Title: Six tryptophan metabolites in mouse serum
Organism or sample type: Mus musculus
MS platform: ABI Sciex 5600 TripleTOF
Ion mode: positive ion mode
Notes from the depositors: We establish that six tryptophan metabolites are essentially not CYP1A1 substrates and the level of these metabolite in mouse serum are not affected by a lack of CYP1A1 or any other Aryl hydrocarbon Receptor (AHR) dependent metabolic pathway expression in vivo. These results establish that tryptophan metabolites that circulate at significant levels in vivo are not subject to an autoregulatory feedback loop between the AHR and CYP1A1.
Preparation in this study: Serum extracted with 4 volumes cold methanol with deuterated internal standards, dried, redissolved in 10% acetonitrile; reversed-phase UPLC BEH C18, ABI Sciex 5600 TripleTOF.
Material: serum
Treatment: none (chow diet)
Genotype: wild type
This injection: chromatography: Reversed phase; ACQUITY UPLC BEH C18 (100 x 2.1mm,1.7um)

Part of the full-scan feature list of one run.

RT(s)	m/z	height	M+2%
1052	576.3285	3.0e3	-
1052	342.2769	2.3e3	-
1052	531.2711	1.5e3	-
1054	269.2261	1.4e3	-
1062	305.2465	4.0e4	-
1062	287.2356	3.1e3	-
1062	361.1660	2.9e3	-
1062	363.1622	1.4e3	-
1065	744.5685	5.2e3	-
1072	708.5063	1.9e3	-
1080	637.3021	1.8e3	-
1083	659.2851	2.2e3	-
1083	606.4456	2.0e3	-
1085	756.5501	8.6e4	-
1085	281.2468	4.8e4	-
1085	369.3505	3.9e4	6
1085	832.5800	3.6e4	19
1085	828.5465	3.4e4	-
1085	780.5473	3.2e4	-
1085	263.2359	3.0e4	-
1085	778.5320	2.1e4	-
1085	337.1663	1.1e4	47
1085	766.5612	6.2e3	-
1085	796.5806	5.8e3	-
1085	245.2258	3.9e3	-
1085	793.5840	3.0e3	-
1085	840.5728	1.7e3	-
1085	745.5853	1.6e3	-
1088	808.5780	7.8e4	-
1088	810.5900	1.3e4	12
1088	768.5849	9.1e3	-
1088	818.5851	6.3e3	-
1088	854.5609	5.3e3	-
1088	794.5928	4.6e3	-
1088	820.5805	4.4e3	-
1088	740.5178	3.1e3	-
1088	663.4498	2.1e3	-
1088	812.5392	2.0e3	-
1088	848.5668	1.9e3	-
1088	764.5246	1.7e3	-
1088	614.3961	1.7e3	-
1088	849.5562	1.4e3	-
1090	331.2623	9.8e3	-
1090	685.4314	3.6e3	-
1090	867.6436	1.5e3	-
1093	817.5756	1.4e3	-
1096	819.5888	2.7e3	-
1096	357.2999	1.8e3	-
1098	792.5785	5.1e3	-
1098	791.5684	2.9e3	-
1101	457.3489	1.8e3	-
1106	431.7467	1.7e3	-
1109	744.5844	2.2e3	-
1111	552.4001	1.3e4	-
1114	432.7468	1.4e3	-
1116	790.5601	7.0e3	85
1116	823.5384	1.4e3	-
1116	850.5802	1.4e3	-
1116	841.3361	1.4e3	-
1119	794.6022	3.6e3	-
1122	407.7470	1.5e3	-
1122	806.6433	1.5e3	-
1124	890.7601	2.5e3	-
1124	479.3284	1.5e3	-
1124	794.0518	1.4e3	-
1127	840.2798	2.5e3	-
1127	791.5715	2.2e3	-
1127	891.8157	1.9e3	-
1127	842.5757	1.4e3	-
1129	807.5692	3.2e5	-
1129	759.5699	3.0e5	-
1129	357.2990	1.9e4	-
1129	339.2878	5.7e3	-
1129	379.2803	4.0e3	-
1129	758.6414	3.9e3	-
1129	817.5594	1.5e3	-
1129	811.0276	1.4e3	-
1132	792.5564	6.4e3	-
1134	819.6018	2.0e3	-
1137	806.5659	3.8e5	-
1137	422.7605	3.1e3	-
1137	578.4115	2.3e3	-
1137	803.9991	1.8e3	-
1137	805.0470	1.6e3	-
1137	579.4179	1.4e3	-
1137	399.2618	1.4e3	-
1140	758.5661	3.1e5	-
1140	760.5721	4.0e4	4
1140	478.3268	3.3e3	-
1140	814.7981	2.5e3	-
1140	812.0280	1.6e3	-
1140	408.3061	1.4e3	-
1140	841.3350	1.4e3	-
1142	835.5922	2.4e3	-
1142	806.0606	1.8e3	-
1142	398.3391	1.6e3	-
1142	798.5657	1.4e3	-
1145	398.7600	3.1e3	-
1145	794.5620	2.2e3	-
1147	423.2619	2.3e3	-
